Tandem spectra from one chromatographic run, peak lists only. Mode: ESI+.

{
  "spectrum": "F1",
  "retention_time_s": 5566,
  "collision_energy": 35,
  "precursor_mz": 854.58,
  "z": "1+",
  "data": [[291.34, 0.07], [309.27, 0.03], [335.11, 0.02], [397.24, 0.03], [485.37, 0.03], [529.13, 0.03], [749.27, 0.03], [793.36, 0.04], [837.35, 1.00]]
}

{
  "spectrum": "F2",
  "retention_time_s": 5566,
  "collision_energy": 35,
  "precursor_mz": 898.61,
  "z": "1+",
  "data": [[265.10, 0.03], [291.33, 0.06], [309.16, 0.05], [335.10, 0.06], [353.07, 0.03], [441.17, 0.04], [485.15, 0.03], [529.10, 0.02], [558.34, 0.02], [755.38, 0.04], [793.25, 0.02], [837.46, 0.04], [881.41, 1.00], [882.46, 0.51]]
}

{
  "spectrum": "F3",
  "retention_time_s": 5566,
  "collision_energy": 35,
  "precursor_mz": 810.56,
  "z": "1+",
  "data": [[291.28, 0.06], [309.13, 0.03], [335.22, 0.03], [353.15, 0.03], [397.16, 0.02], [441.38, 0.02], [667.35, 0.04], [749.41, 0.05], [793.38, 1.00]]
}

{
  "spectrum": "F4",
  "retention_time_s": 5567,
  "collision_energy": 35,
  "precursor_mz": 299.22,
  "data": [[98.88, 0.45], [109.00, 0.07], [126.96, 1.00], [221.28, 0.03], [239.17, 0.03], [263.34, 0.06], [280.24, 0.24], [281.18, 0.34]]
}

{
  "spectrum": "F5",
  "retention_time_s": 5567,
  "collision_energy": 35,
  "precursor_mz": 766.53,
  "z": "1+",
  "data": [[265.13, 0.03], [291.22, 0.08], [292.40, 0.04], [335.10, 0.05], [367.16, 0.02], [513.02, 0.02], [529.26, 0.02], [618.24, 0.06], [705.20, 0.03], [749.35, 0.71], [750.38, 1.00]]
}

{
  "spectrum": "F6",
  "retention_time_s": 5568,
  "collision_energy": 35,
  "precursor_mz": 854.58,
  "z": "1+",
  "data": [[265.08, 0.03], [291.23, 0.06], [317.11, 0.02], [335.32, 0.04], [342.95, 0.02], [353.20, 0.02], [397.07, 0.03], [441.15, 0.03], [513.42, 0.02], [573.13, 0.03], [705.41, 0.02], [793.45, 0.06], [837.33, 1.00]]
}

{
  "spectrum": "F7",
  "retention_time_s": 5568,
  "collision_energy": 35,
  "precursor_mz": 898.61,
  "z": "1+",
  "data": [[265.18, 0.03], [291.15, 0.10], [308.98, 0.04], [335.09, 0.03], [353.06, 0.03], [397.10, 0.05], [441.01, 0.02], [485.27, 0.03], [750.53, 0.03], [755.35, 0.04], [794.47, 0.03], [838.37, 0.03], [881.38, 1.00], [882.45, 0.65]]
}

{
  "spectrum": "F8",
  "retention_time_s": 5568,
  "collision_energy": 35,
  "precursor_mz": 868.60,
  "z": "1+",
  "data": [[255.02, 0.17], [291.24, 0.17], [309.04, 0.10], [333.34, 0.06], [411.29, 0.06], [441.17, 0.12], [473.45, 0.13], [625.64, 0.11], [722.25, 0.10], [749.40, 0.16], [793.31, 0.17], [837.40, 1.00], [849.88, 0.23], [850.71, 0.07]]
}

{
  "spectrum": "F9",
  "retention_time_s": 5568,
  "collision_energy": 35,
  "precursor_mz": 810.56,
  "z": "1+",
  "data": [[291.11, 0.05], [292.34, 0.03], [309.17, 0.05], [335.03, 0.03], [336.36, 0.03], [353.14, 0.03], [397.26, 0.03], [441.29, 0.03], [574.15, 0.03], [706.32, 0.05], [749.90, 0.04], [750.58, 0.03], [794.33, 1.00], [795.44, 0.44]]
}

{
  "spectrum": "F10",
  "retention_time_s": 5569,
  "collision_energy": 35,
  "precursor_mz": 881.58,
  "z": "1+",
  "data": [[264.78, 0.20], [309.27, 0.23], [335.09, 0.18], [371.07, 0.41], [397.02, 0.24], [519.23, 0.29], [595.20, 0.20], [749.48, 0.17], [781.02, 0.13], [791.85, 0.35], [793.76, 0.28], [818.97, 0.29], [837.43, 1.00], [881.66, 0.37]]
}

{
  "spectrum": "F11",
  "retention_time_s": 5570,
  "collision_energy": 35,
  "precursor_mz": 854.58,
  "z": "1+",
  "data": [[291.26, 0.09], [335.12, 0.04], [397.13, 0.02], [485.26, 0.03], [711.32, 0.03], [749.36, 0.03], [793.32, 0.04], [837.31, 1.00]]
}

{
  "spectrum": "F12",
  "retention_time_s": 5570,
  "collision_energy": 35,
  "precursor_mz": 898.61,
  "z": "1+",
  "data": [[291.37, 0.08], [335.07, 0.06], [353.05, 0.04], [423.07, 0.02], [441.23, 0.04], [617.32, 0.03], [661.40, 0.02], [706.20, 0.02], [793.33, 0.03], [794.33, 0.02], [837.42, 0.07], [838.41, 0.03], [881.43, 1.00], [882.44, 0.63]]
}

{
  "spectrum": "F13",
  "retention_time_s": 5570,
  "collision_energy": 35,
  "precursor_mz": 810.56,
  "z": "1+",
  "data": [[291.20, 0.07], [309.17, 0.02], [335.19, 0.05], [397.07, 0.03], [441.11, 0.03], [485.29, 0.03], [529.18, 0.03], [667.19, 0.03], [705.24, 0.02], [749.46, 0.05], [750.26, 0.03], [793.39, 1.00], [794.47, 0.36]]
}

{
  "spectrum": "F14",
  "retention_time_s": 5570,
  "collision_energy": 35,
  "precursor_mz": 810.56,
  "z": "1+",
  "data": [[291.29, 0.07], [335.21, 0.03], [336.24, 0.03], [353.01, 0.02], [750.31, 0.02], [794.38, 1.00], [795.40, 0.28]]
}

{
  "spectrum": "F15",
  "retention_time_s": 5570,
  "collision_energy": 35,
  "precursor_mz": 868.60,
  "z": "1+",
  "data": [[247.46, 0.07], [289.09, 0.13], [291.28, 0.25], [309.12, 0.10], [335.30, 0.09], [397.25, 0.07], [485.52, 0.08], [540.22, 0.07], [621.40, 0.09], [793.32, 0.06], [823.66, 0.06], [835.97, 0.07], [837.36, 1.00], [838.04, 0.07]]
}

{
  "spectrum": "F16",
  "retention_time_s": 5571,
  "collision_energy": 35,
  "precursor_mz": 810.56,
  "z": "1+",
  "data": [[265.13, 0.02], [291.22, 0.08], [309.14, 0.04], [335.20, 0.05], [353.15, 0.04], [397.21, 0.04], [441.32, 0.02], [667.34, 0.03], [705.39, 0.04], [749.30, 0.03], [793.35, 1.00], [794.35, 0.46]]
}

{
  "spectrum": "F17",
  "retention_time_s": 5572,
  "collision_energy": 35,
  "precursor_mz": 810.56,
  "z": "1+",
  "data": [[265.07, 0.02], [291.32, 0.03], [292.26, 0.03], [309.03, 0.03], [335.15, 0.03], [336.29, 0.03], [397.08, 0.02], [706.43, 0.02], [750.35, 0.03], [751.25, 0.02], [794.30, 1.00], [795.39, 0.33]]
}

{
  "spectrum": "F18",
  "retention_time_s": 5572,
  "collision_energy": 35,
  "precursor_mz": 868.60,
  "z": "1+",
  "data": [[291.28, 0.22], [296.81, 0.05], [309.41, 0.16], [353.13, 0.05], [378.77, 0.06], [441.00, 0.18], [485.40, 0.11], [678.48, 0.05], [698.69, 0.04], [711.35, 0.09], [715.34, 0.12], [824.70, 0.06], [837.33, 1.00], [850.99, 0.05]]
}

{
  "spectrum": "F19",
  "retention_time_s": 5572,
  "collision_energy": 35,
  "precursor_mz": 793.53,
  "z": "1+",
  "data": [[235.43, 0.42], [291.28, 1.00], [299.27, 0.28], [317.23, 0.29], [334.94, 0.73], [379.14, 0.39], [431.27, 0.40], [440.40, 0.39], [485.32, 0.33], [617.46, 0.33], [705.52, 0.40], [749.45, 0.88], [756.64, 0.40], [775.36, 0.49]]
}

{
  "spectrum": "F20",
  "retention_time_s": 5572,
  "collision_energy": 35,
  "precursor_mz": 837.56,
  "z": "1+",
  "data": [[291.30, 0.19], [308.98, 0.35], [327.22, 0.22], [352.89, 0.29], [465.49, 0.21], [500.30, 0.21], [573.43, 0.25], [643.20, 0.20], [661.54, 0.23], [687.31, 0.20], [705.56, 0.43], [731.32, 0.20], [793.46, 1.00], [794.36, 0.20]]
}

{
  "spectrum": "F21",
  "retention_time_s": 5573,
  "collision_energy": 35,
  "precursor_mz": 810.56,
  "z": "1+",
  "data": [[291.21, 0.07], [309.21, 0.02], [335.02, 0.03], [353.17, 0.04], [441.14, 0.02], [485.41, 0.02], [667.23, 0.03], [705.31, 0.03], [749.36, 0.04], [793.36, 1.00], [794.46, 0.36]]
}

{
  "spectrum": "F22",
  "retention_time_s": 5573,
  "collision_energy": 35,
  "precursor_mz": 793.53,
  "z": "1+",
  "data": [[264.94, 0.52], [279.18, 0.41], [291.20, 0.72], [387.37, 0.69], [397.16, 0.51], [409.29, 0.34], [413.93, 0.26], [557.40, 0.43], [662.44, 0.40], [680.72, 0.80], [741.50, 0.50], [748.99, 0.61], [749.65, 1.00], [775.17, 0.62]]
}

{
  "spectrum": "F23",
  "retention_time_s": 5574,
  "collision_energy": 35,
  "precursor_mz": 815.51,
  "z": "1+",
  "data": [[463.36, 0.10], [479.35, 0.05], [523.49, 0.08], [551.43, 0.20], [552.52, 0.06], [567.46, 0.07], [595.52, 0.07], [689.56, 0.15], [690.60, 0.05], [702.90, 0.05], [729.56, 1.00], [730.55, 0.33], [743.46, 0.08], [815.77, 0.19]]
}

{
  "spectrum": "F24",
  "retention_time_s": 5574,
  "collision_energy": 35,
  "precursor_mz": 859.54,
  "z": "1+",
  "data": [[507.50, 0.12], [508.38, 0.05], [523.25, 0.07], [567.44, 0.06], [595.42, 0.24], [596.53, 0.08], [611.43, 0.13], [612.45, 0.05], [733.57, 0.08], [734.60, 0.06], [773.57, 0.82], [774.53, 0.52], [775.55, 0.09], [859.63, 1.00]]
}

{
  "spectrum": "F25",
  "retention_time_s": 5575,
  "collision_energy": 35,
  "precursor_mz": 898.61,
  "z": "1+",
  "data": [[265.19, 0.02], [291.15, 0.05], [335.17, 0.02], [353.15, 0.02], [397.02, 0.04], [485.34, 0.02], [529.07, 0.04], [573.28, 0.02], [705.47, 0.03], [749.33, 0.02], [755.43, 0.04], [793.42, 0.02], [837.34, 0.05], [881.43, 1.00]]
}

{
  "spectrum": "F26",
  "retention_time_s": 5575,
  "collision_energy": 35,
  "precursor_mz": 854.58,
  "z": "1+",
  "data": [[291.30, 0.06], [292.26, 0.04], [335.20, 0.03], [336.08, 0.04], [398.16, 0.03], [441.38, 0.03], [485.49, 0.02], [486.43, 0.02], [712.10, 0.02], [713.18, 0.02], [750.38, 0.03], [794.54, 0.05], [838.33, 1.00], [839.46, 0.62]]
}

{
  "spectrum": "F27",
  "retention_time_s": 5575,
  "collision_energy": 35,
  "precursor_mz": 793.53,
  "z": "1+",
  "data": [[291.20, 1.00], [309.09, 0.40], [317.33, 0.18], [335.07, 0.31], [353.19, 0.28], [397.30, 0.22], [485.32, 0.27], [529.41, 0.36], [554.86, 0.18], [617.36, 0.20], [667.17, 0.57], [705.32, 0.62], [749.47, 0.56], [775.25, 0.28]]
}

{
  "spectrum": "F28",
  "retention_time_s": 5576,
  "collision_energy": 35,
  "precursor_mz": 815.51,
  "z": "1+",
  "data": [[376.39, 0.18], [447.31, 0.11], [463.36, 0.29], [491.57, 0.10], [507.35, 0.10], [551.32, 0.13], [567.49, 0.19], [568.53, 0.09], [595.61, 0.10], [689.47, 0.14], [729.44, 1.00], [730.52, 0.57], [743.85, 0.14], [815.63, 0.31]]
}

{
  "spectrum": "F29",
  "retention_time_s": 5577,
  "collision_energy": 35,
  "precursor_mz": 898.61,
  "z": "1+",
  "data": [[291.35, 0.04], [309.01, 0.04], [317.45, 0.02], [335.09, 0.06], [353.10, 0.03], [397.26, 0.02], [441.21, 0.02], [485.36, 0.03], [529.27, 0.03], [793.32, 0.03], [837.49, 0.04], [881.44, 1.00]]
}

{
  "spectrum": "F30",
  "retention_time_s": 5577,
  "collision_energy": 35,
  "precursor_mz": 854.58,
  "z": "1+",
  "data": [[265.21, 0.03], [291.23, 0.03], [292.29, 0.05], [299.17, 0.02], [309.26, 0.03], [335.93, 0.03], [361.18, 0.02], [396.94, 0.02], [574.33, 0.04], [599.92, 0.03], [794.44, 0.07], [838.38, 1.00], [839.45, 0.69]]
}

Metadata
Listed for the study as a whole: food metagenome, blank sample
Mass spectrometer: LTQ-FT (Thermo Fisher Scientific)
This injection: organism: food metagenome; food: Cheese (Parmesan)
Dataset: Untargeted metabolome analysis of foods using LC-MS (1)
